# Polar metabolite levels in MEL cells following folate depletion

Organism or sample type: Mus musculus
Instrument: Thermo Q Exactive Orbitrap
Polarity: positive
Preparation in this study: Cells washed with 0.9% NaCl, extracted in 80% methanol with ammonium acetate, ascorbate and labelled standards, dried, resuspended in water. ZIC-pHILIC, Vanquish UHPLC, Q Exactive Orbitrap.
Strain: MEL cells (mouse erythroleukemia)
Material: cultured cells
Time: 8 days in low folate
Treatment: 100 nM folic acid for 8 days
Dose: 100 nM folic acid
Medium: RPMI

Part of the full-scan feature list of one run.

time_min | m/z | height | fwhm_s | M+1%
19.64 | 600.732 | 8.6e4 | 6 | -
19.64 | 218.896 | 8.3e4 | 9 | -
19.64 | 534.761 | 7.0e4 | 6 | -
19.64 | 534.786 | 7.0e4 | 7 | -
19.64 | 596.787 | 6.3e4 | 6 | -
19.64 | 273.253 | 5.7e4 | 14 | -
19.64 | 141.066 | 5.2e4 | 12 | -
19.64 | 226.180 | 5.2e4 | 28 | -
19.64 | 618.767 | 5.2e4 | 7 | -
19.64 | 344.855 | 5.2e4 | 8 | -
19.66 | 96.928 | 2.7e5 | 6 | -
19.66 | 244.883 | 2.0e5 | 12 | -
19.66 | 156.945 | 1.9e5 | 13 | -
19.66 | 80.954 | 1.8e5 | 22 | -
19.66 | 306.883 | 1.3e5 | 11 | -
19.66 | 574.804 | 1.2e5 | 9 | -
19.66 | 390.801 | 7.7e4 | 7 | -
19.66 | 202.917 | 7.2e4 | 12 | -
19.66 | 330.863 | 6.2e4 | 7 | -
19.66 | 198.923 | 5.8e4 | 45 | -
19.66 | 240.886 | 5.5e4 | 10 | -
19.66 | 390.866 | 5.5e4 | 9 | -
19.67 | 388.803 | 3.4e5 | 7 | -
19.67 | 510.742 | 1.3e5 | 7 | -
19.67 | 512.804 | 9.5e4 | 8 | -
19.69 | 366.821 | 4.4e5 | 9 | 2
19.69 | 444.771 | 1.5e5 | 7 | -
19.69 | 428.822 | 1.5e5 | 10 | -
19.69 | 450.804 | 1.4e5 | 7 | -
19.69 | 178.903 | 1.1e5 | 13 | -
19.69 | 612.760 | 9.2e4 | 9 | -
19.69 | 550.760 | 6.7e4 | 7 | -
19.69 | 182.925 | 5.8e4 | 13 | -
19.69 | 304.862 | 5.4e4 | 12 | -
19.71 | 526.716 | 1.3e5 | 7 | -
19.71 | 488.761 | 8.8e4 | 9 | -
19.71 | 712.715 | 5.5e4 | 7 | -
19.71 | 212.912 | 5.3e4 | 12 | -
19.72 | 404.777 | 2.5e5 | 10 | -
19.72 | 406.775 | 7.5e4 | 8 | -
19.74 | 284.837 | 5.2e5 | 13 | 2
19.74 | 344.840 | 4.8e5 | 13 | 4
19.74 | 590.779 | 1.6e5 | 10 | -
19.74 | 466.778 | 1.6e5 | 9 | -
19.74 | 160.894 | 1.4e5 | 19 | -
19.74 | 528.779 | 1.1e5 | 9 | -
19.74 | 628.734 | 1.1e5 | 9 | -
19.74 | 460.745 | 1.1e5 | 9 | -
19.74 | 504.735 | 1.0e5 | 9 | -
19.74 | 160.893 | 8.8e4 | 12 | -
19.74 | 218.891 | 7.9e4 | 15 | -
19.74 | 406.840 | 7.1e4 | 13 | -
19.74 | 566.734 | 7.0e4 | 9 | -
19.74 | 666.690 | 6.4e4 | 6 | -
19.74 | 234.869 | 6.0e4 | 12 | -
19.74 | 592.777 | 5.4e4 | 7 | -
19.76 | 338.806 | 6.8e5 | 14 | -
19.76 | 382.795 | 6.1e5 | 13 | -
19.76 | 444.796 | 3.4e5 | 13 | 3
19.76 | 420.751 | 2.8e5 | 16 | -
19.76 | 161.905 | 2.4e5 | 23 | -
19.76 | 482.752 | 2.0e5 | 13 | 4
19.76 | 340.804 | 1.9e5 | 15 | -
19.76 | 544.753 | 1.8e5 | 14 | -
19.76 | 176.865 | 1.8e5 | 17 | -
19.76 | 384.793 | 1.8e5 | 16 | -
19.76 | 238.891 | 1.6e5 | 17 | -
19.76 | 520.709 | 1.2e5 | 12 | -
19.76 | 608.751 | 1.2e5 | 15 | -
19.76 | 422.749 | 1.2e5 | 11 | -
19.76 | 542.690 | 1.2e5 | 8 | -
19.76 | 506.796 | 8.4e4 | 13 | -
19.76 | 220.864 | 7.9e4 | 22 | -
19.76 | 728.690 | 7.7e4 | 7 | -
19.76 | 646.706 | 7.6e4 | 13 | -
19.76 | 766.645 | 7.2e4 | 7 | -
19.76 | 522.707 | 6.5e4 | 13 | -
19.76 | 283.843 | 6.4e4 | 12 | -
19.76 | 316.815 | 5.7e4 | 22 | -
19.79 | 138.919 | 6.6e5 | 9 | -
19.79 | 322.857 | 3.8e5 | 22 | -
19.79 | 606.753 | 2.6e5 | 15 | -
19.79 | 644.708 | 1.7e5 | 13 | -
19.79 | 164.897 | 1.3e5 | 25 | -
19.79 | 160.908 | 1.3e5 | 12 | -
19.79 | 476.719 | 1.2e5 | 11 | -
19.79 | 302.809 | 1.2e5 | 22 | -
19.79 | 744.664 | 9.1e4 | 12 | -
19.79 | 324.855 | 9.0e4 | 17 | -
19.79 | 320.836 | 9.0e4 | 23 | -
19.79 | 782.619 | 8.5e4 | 20 | -
19.79 | 584.706 | 7.4e4 | 10 | -
19.79 | 546.751 | 7.2e4 | 13 | -
19.79 | 620.664 | 6.3e4 | 6 | -
19.79 | 176.811 | 5.5e4 | 7 | -
19.79 | 746.662 | 5.3e4 | 12 | -
19.79 | 402.782 | 5.2e4 | 19 | -
19.79 | 184.073 | 5.1e4 | 16 | -
19.81 | 176.883 | 2.7e5 | 22 | -
19.81 | 582.708 | 1.0e5 | 15 | -
19.81 | 560.661 | 6.5e4 | 13 | -
19.81 | 274.858 | 6.2e4 | 13 | -
19.83 | 558.663 | 1.1e5 | 17 | -
19.84 | 460.770 | 6.7e5 | 19 | -
19.86 | 560.726 | 4.2e5 | 19 | 11
19.86 | 362.811 | 3.0e5 | 20 | -
19.86 | 498.726 | 2.8e5 | 20 | -
19.86 | 178.879 | 2.6e5 | 25 | -
19.86 | 262.855 | 2.6e5 | 19 | -
19.86 | 522.770 | 2.6e5 | 18 | 11
19.86 | 194.877 | 2.4e5 | 32 | -
19.86 | 422.814 | 2.2e5 | 20 | 3
19.86 | 760.638 | 1.9e5 | 17 | -
19.86 | 238.875 | 1.9e5 | 28 | -
19.86 | 500.724 | 1.4e5 | 17 | -
19.86 | 280.827 | 1.2e5 | 20 | -
19.86 | 418.756 | 1.0e5 | 22 | -
19.86 | 682.663 | 9.0e4 | 19 | -
19.86 | 429.240 | 8.7e4 | 34 | -
19.86 | 180.877 | 8.2e4 | 19 | -
19.86 | 332.162 | 7.2e4 | 41 | -
19.86 | 638.635 | 6.4e4 | 14 | -
19.86 | 900.547 | 5.9e4 | 16 | -
19.88 | 622.726 | 5.3e5 | 19 | -
19.88 | 436.725 | 3.3e5 | 20 | 2
19.88 | 660.682 | 3.0e5 | 22 | 21
19.88 | 462.768 | 2.4e5 | 19 | 10
19.88 | 598.682 | 2.3e5 | 17 | 16
19.88 | 624.724 | 2.3e5 | 19 | -
19.88 | 536.683 | 1.8e5 | 19 | -
19.88 | 540.743 | 1.6e5 | 18 | -
19.88 | 798.594 | 1.4e5 | 17 | -
19.88 | 574.637 | 1.4e5 | 17 | -
19.88 | 698.637 | 1.3e5 | 22 | -
19.88 | 492.692 | 1.1e5 | 17 | -
19.88 | 538.681 | 9.7e4 | 13 | -
19.88 | 800.592 | 9.7e4 | 17 | -
19.88 | 700.635 | 8.8e4 | 19 | -
19.88 | 580.698 | 8.5e4 | 13 | -
19.88 | 740.655 | 8.1e4 | 16 | -
19.88 | 736.593 | 8.0e4 | 20 | -
19.88 | 876.568 | 7.9e4 | 20 | -
19.88 | 722.681 | 7.3e4 | 16 | -
19.88 | 579.702 | 6.8e4 | 9 | -
19.88 | 342.827 | 5.8e4 | 19 | -
19.88 | 402.766 | 5.8e4 | 16 | -
19.88 | 720.618 | 5.6e4 | 12 | -
19.88 | 240.874 | 5.6e4 | 17 | -
19.88 | 780.610 | 5.4e4 | 17 | -
19.89 | 400.767 | 3.1e5 | 20 | -
19.89 | 318.783 | 2.1e5 | 19 | -
19.89 | 480.740 | 1.0e5 | 16 | -
19.89 | 374.749 | 6.7e4 | 16 | -
19.91 | 372.751 | 3.5e5 | 18 | -
19.91 | 454.697 | 1.5e5 | 17 | -
19.91 | 762.636 | 1.4e5 | 16 | -
19.91 | 738.656 | 1.2e5 | 17 | -
19.91 | 636.638 | 1.1e5 | 17 | -
19.91 | 814.567 | 9.7e4 | 17 | -
19.91 | 524.769 | 9.6e4 | 18 | -
19.91 | 752.566 | 6.7e4 | 19 | -
19.91 | 233.845 | 6.4e4 | 19 | -
19.91 | 577.701 | 5.1e4 | 9 | -
19.93 | 669.667 | 5.7e4 | 9 | -
19.93 | 454.724 | 5.6e4 | 23 | -
19.93 | 518.697 | 5.3e4 | 14 | -
19.94 | 438.723 | 1.4e5 | 20 | -
19.94 | 290.832 | 9.3e4 | 25 | -
19.94 | 418.740 | 8.4e4 | 16 | -
19.96 | 438.788 | 7.2e5 | 18 | 7
19.96 | 576.700 | 4.9e5 | 17 | -
19.96 | 538.744 | 3.9e5 | 17 | -
19.96 | 198.899 | 2.6e5 | 31 | -
19.96 | 452.699 | 2.5e5 | 17 | -
19.96 | 614.655 | 2.0e5 | 16 | -
19.96 | 336.810 | 1.8e5 | 26 | -
19.96 | 140.917 | 1.7e5 | 26 | -
19.96 | 236.838 | 1.2e5 | 23 | -
19.96 | 332.789 | 1.1e5 | 24 | -
19.96 | 642.697 | 9.3e4 | 17 | -
19.96 | 590.611 | 8.5e4 | 19 | -
19.96 | 898.550 | 8.2e4 | 14 | -
19.96 | 508.665 | 7.7e4 | 14 | -
19.96 | 860.594 | 7.2e4 | 17 | -
19.96 | 178.866 | 6.9e4 | 25 | -
19.96 | 494.690 | 6.7e4 | 17 | -
19.96 | 98.926 | 6.6e4 | 29 | -
19.96 | 862.591 | 6.6e4 | 16 | -
19.96 | 232.040 | 6.5e4 | 46 | -
19.96 | 592.609 | 6.2e4 | 16 | -
19.96 | 588.690 | 5.4e4 | 12 | -
19.96 | 754.564 | 5.3e4 | 19 | -
19.98 | 638.700 | 6.8e5 | 19 | 9
19.98 | 514.700 | 3.7e5 | 16 | 11
19.98 | 676.655 | 3.7e5 | 19 | 21
19.98 | 578.698 | 2.5e5 | 17 | -
19.98 | 776.611 | 2.1e5 | 16 | -
19.98 | 250.843 | 1.8e5 | 29 | -
19.98 | 552.656 | 1.6e5 | 19 | -
19.98 | 778.610 | 1.5e5 | 17 | -
